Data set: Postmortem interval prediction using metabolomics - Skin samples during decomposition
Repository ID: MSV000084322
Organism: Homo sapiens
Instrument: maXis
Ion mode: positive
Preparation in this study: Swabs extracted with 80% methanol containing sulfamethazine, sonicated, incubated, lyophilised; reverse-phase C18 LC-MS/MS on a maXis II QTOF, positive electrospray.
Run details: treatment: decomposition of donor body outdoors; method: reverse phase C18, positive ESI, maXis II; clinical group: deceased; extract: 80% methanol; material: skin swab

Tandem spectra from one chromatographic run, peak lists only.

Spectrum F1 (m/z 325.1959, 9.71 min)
strong (>30%): 325.198
medium (5-30%): 149.071 305.171 308.185 323.173 323.202

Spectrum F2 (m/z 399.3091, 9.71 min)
strong (>30%): 399.306
medium (5-30%): 337.103 339.116 381.247 397.231 397.275

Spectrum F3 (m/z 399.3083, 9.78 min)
strong (>30%): 399.312
medium (5-30%): 82.947 109.091 158.056 298.246 310.320 331.159 397.009 397.269

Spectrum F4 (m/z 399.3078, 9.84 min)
strong (>30%): 399.308
medium (5-30%): 189.098 197.230 261.110 337.097 338.115 397.325
weak (<5%): 231.049 397.391

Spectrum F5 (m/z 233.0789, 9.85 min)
strong (>30%): 233.077
weak (<5%): 133.048 190.870 190.901 217.184

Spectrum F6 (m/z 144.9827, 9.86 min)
strong (>30%): 121.969 144.985
medium (5-30%): 121.932 123.961

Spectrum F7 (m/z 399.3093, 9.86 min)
strong (>30%): 399.308
medium (5-30%): 228.904 233.095 262.111 275.153 337.102 338.087
weak (<5%): 189.861 339.823

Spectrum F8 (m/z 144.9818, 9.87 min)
strong (>30%): 121.969 144.985
medium (5-30%): 74.941 131.958
weak (<5%): 123.959

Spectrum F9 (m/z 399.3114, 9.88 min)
strong (>30%): 399.308
medium (5-30%): 109.102 155.140 287.271 314.183 329.211 337.099 337.204 339.095
weak (<5%): 397.273

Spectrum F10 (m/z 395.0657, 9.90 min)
strong (>30%): 337.107
medium (5-30%): 82.944 145.097 231.122 241.044 259.118 261.066 337.059 338.105 339.088 373.243 393.026 393.205 393.263 393.330

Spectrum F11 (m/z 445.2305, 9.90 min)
strong (>30%): 95.091 179.070 300.802 337.111 343.168 389.162 390.148 443.265 443.310
medium (5-30%): 170.972 180.060 233.058 260.019 291.187 314.131 333.090 337.065 443.192

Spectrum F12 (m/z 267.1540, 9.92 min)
strong (>30%): 267.153
medium (5-30%): 105.033 163.090 249.125 265.000 265.128

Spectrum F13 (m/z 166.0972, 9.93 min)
strong (>30%): 82.938 124.090

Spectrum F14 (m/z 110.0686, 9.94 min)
strong (>30%): 109.080 110.071
medium (5-30%): 110.050 110.097

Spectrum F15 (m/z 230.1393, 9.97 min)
strong (>30%): 105.031 115.021 132.929 136.955 144.992 146.912 147.934 148.958 156.897 160.993 161.951 178.996 183.980 189.092 207.000 207.035 211.949 213.110 213.885 215.065 218.072 226.018

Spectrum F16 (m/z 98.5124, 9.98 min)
strong (>30%): 86.981 87.005 97.010
medium (5-30%): 81.927 88.955

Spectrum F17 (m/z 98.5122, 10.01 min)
strong (>30%): 87.005 96.011 97.004
